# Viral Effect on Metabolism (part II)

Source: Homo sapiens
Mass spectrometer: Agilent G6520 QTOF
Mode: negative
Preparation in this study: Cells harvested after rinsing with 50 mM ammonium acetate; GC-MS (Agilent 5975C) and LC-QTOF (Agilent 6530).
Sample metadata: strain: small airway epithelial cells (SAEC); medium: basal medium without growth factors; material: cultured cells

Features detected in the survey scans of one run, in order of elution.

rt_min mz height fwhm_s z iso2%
1.78 455.118 1.2e3 7 - -
1.80 257.049 2.4e3 14 - -
1.80 548.292 2.0e3 14 - -
1.80 603.349 2.0e3 20 - -
1.80 531.290 2.0e3 9 - -
1.80 500.270 1.9e3 10 - -
1.80 619.346 1.8e3 17 - -
1.80 317.100 1.7e3 10 - -
1.80 352.096 1.6e3 14 - -
1.80 234.053 1.6e3 8 - -
1.80 431.270 1.6e3 10 - -
1.80 512.304 1.5e3 7 - -
1.80 688.387 1.5e3 10 - -
1.80 493.304 1.5e3 19 - -
1.80 366.143 1.5e3 7 - -
1.80 523.294 1.3e3 5 - -
1.80 681.379 1.3e3 7 - -
1.80 403.220 1.3e3 7 - -
1.80 443.094 1.2e3 9 - -
1.80 706.393 1.2e3 12 - -
1.80 203.059 1.2e3 7 - -
1.80 707.373 1.1e3 11 - -
1.81 406.250 2.5e3 16 - -
1.81 257.046 2.3e3 14 - -
1.81 318.262 2.2e3 13 - -
1.81 530.304 2.1e3 5 - -
1.81 327.015 1.6e3 10 - -
1.81 456.260 1.5e3 12 - -
1.81 359.200 1.4e3 6 - -
1.81 178.985 1.4e3 21 - -
1.81 350.111 1.4e3 14 - -
1.81 561.318 1.4e3 9 - -
1.81 567.305 1.3e3 8 - -
1.81 373.227 1.3e3 17 - -
1.81 785.408 1.2e3 7 - -
1.81 305.168 1.2e3 5 - -
1.83 499.285 2.0e3 9 - -
1.83 423.273 1.9e3 9 - -
1.83 188.940 1.3e3 6 - -
1.85 516.291 2.4e3 7 - -
1.85 122.969 2.1e3 12 - -
1.85 217.102 1.8e3 13 - -
1.85 138.942 1.8e3 17 - -
1.85 301.236 1.5e3 14 - -
1.85 217.004 1.4e3 13 - -
1.85 544.307 1.4e3 12 - -
1.85 337.218 1.3e3 8 - -
1.85 744.952 1.3e3 5 - -
1.85 494.967 1.3e3 9 - -
1.85 423.096 1.1e3 9 - -
1.86 176.983 1.7e3 20 - -
1.86 204.914 1.5e3 6 - -
1.86 349.194 1.3e3 10 - -
1.86 325.194 1.3e3 16 - -
1.88 540.316 1.9e3 12 - -
1.88 195.036 1.6e3 6 - -
1.88 323.202 1.5e3 11 - -
1.88 557.327 1.3e3 9 - -
1.90 537.335 2.5e3 19 - -
1.90 530.311 2.0e3 10 - -
1.90 451.306 1.8e3 12 - -
1.90 639.337 1.4e3 5 - -
1.91 436.282 2.0e3 7 - -
1.91 287.055 2.0e3 12 - -
1.91 519.310 1.6e3 11 - -
1.91 478.317 1.4e3 8 - -
1.91 653.377 1.4e3 8 - -
1.91 555.323 1.1e3 10 - -
1.93 420.266 2.4e3 8 - -
1.93 600.380 2.4e3 11 - -
1.93 446.266 2.2e3 5 - -
1.93 474.280 2.2e3 10 - -
1.93 273.240 2.2e3 16 - -
1.93 492.322 1.7e3 6 - -
1.93 652.375 1.5e3 11 - -
1.93 278.155 1.2e3 17 - -
1.93 321.199 1.2e3 16 - -
1.93 634.380 1.2e3 12 - -
1.95 415.277 2.2e3 12 - -
1.95 392.247 1.9e3 10 - -
1.95 585.341 1.7e3 17 1 -
1.95 706.994 1.6e3 22 - -
1.95 389.267 1.3e3 5 - -
1.95 259.224 1.3e3 18 - -
1.95 362.288 1.3e3 10 - -
1.95 353.095 1.3e3 24 - -
1.95 532.321 1.2e3 4 - -
1.95 759.382 1.2e3 7 - -
1.95 421.268 1.2e3 5 - -
1.95 489.139 1.2e3 14 - -
1.95 525.331 1.1e3 5 - -
1.96 337.227 2.0e3 11 - -
1.96 464.298 1.8e3 10 - -
1.96 168.963 1.5e3 7 - -
1.96 402.303 1.5e3 7 - -
1.96 601.354 1.3e3 18 - -
1.98 535.518 2.5e3 11 1 -
1.98 627.555 1.9e3 12 1 40
1.98 368.323 1.8e3 12 - -
1.98 405.316 1.7e3 17 - -
1.98 623.572 1.5e3 14 1 -
1.98 538.333 1.4e3 4 - -
1.98 280.985 1.3e3 17 - -
1.98 235.109 1.1e3 7 - -
2.00 223.133 2.4e3 14 - -
2.00 352.321 1.3e3 6 - -
2.00 357.116 1.3e3 19 - -
2.00 348.322 1.3e3 11 - -
2.00 171.103 1.2e3 15 - -
2.01 591.582 2.4e3 11 1 -
2.01 246.048 2.1e3 10 - -
2.01 350.308 2.0e3 10 - -
2.03 364.356 1.9e3 12 - -
2.03 426.129 1.9e3 14 - -
2.03 334.312 1.9e3 15 - -
2.03 113.024 1.7e3 33 - -
2.03 354.854 1.2e3 92 - -
2.05 428.341 1.6e3 10 - -
2.06 225.076 1.6e3 7 - -
2.08 352.856 1.4e3 117 - -
2.08 315.248 1.2e3 14 - -
2.10 167.047 1.3e3 15 - -
2.13 261.126 1.3e3 4 - -
2.15 271.082 2.3e3 12 - -
2.15 299.116 2.1e3 16 - -
2.16 263.044 1.7e3 10 - -
2.16 388.815 1.4e3 23 - -
2.16 386.819 1.3e3 38 - -
2.20 165.979 1.8e3 12 - -
2.20 192.903 1.1e3 72 - -
2.21 228.205 1.7e3 14 - -
2.21 90.986 1.1e3 17 - -
2.23 277.908 2.1e3 12 - -
2.23 181.069 1.9e3 13 - -
2.23 445.112 1.5e3 10 - -
2.23 341.106 1.3e3 18 - -
2.23 292.999 1.1e3 6 - -
2.25 337.233 2.4e3 16 - -
2.25 367.354 2.1e3 12 - -
2.25 311.291 1.9e3 11 - -
2.25 285.267 1.7e3 13 - -
2.25 143.900 1.6e3 9 - -
2.25 391.088 1.6e3 5 - -
2.25 187.974 1.5e3 14 - -
2.25 132.014 1.3e3 9 - -
2.25 313.232 1.3e3 6 - -
2.26 305.140 1.9e3 16 - -
2.26 256.093 1.8e3 19 - -
2.26 267.034 1.7e3 8 - -
2.26 143.902 1.7e3 12 - -
2.26 279.145 1.6e3 10 - -
2.26 169.960 1.4e3 12 - -
2.26 155.060 1.3e3 14 - -
2.26 127.948 1.2e3 12 - -
2.26 197.952 1.2e3 9 - -
2.28 227.074 2.5e3 13 - -
2.28 287.054 2.4e3 10 - -
2.28 133.001 2.4e3 12 - -
2.28 361.184 2.2e3 13 - -
2.28 195.035 2.1e3 12 - -
2.28 503.254 2.0e3 14 - -
2.28 112.986 1.7e3 18 - -
2.28 365.261 1.7e3 26 - -
2.28 279.140 1.6e3 12 - -
2.28 347.011 1.6e3 145 - -
2.28 279.230 1.5e3 9 - -
2.28 137.936 1.4e3 13 - -
2.28 128.035 1.4e3 11 - -
2.28 307.169 1.3e3 13 - -
2.28 333.154 1.3e3 8 - -
2.28 282.252 1.3e3 15 - -
2.28 275.164 1.3e3 8 - -
2.28 373.105 1.3e3 15 - -
2.28 309.077 1.2e3 9 - -
2.28 134.973 1.2e3 14 - -
2.28 229.048 1.2e3 10 - -
2.28 200.988 1.2e3 10 - -
2.30 286.048 2.4e3 13 - -
2.30 254.024 2.2e3 13 - -
2.30 334.148 2.0e3 9 - -
2.30 323.200 2.0e3 10 - -
2.30 297.239 2.0e3 16 - -
2.30 178.991 1.7e3 14 - -
2.30 390.972 1.7e3 6 - -
2.30 397.135 1.5e3 8 1 -
2.30 431.098 1.4e3 11 - -
2.30 281.133 1.3e3 8 - -
2.30 185.154 1.3e3 85 - -
2.30 188.965 1.2e3 11 - -
2.30 280.992 1.2e3 17 - -
2.30 210.070 1.2e3 23 - -
2.30 691.975 1.1e3 30 - -
2.31 337.230 2.3e3 7 - -
2.31 213.058 1.9e3 9 - -
2.31 413.104 1.6e3 34 - -
2.31 605.997 1.4e3 179 - -
2.31 348.170 1.2e3 13 - -
2.31 240.072 1.2e3 11 - -
2.31 254.220 1.1e3 21 - -
2.31 1010.027 1.1e3 16 - -
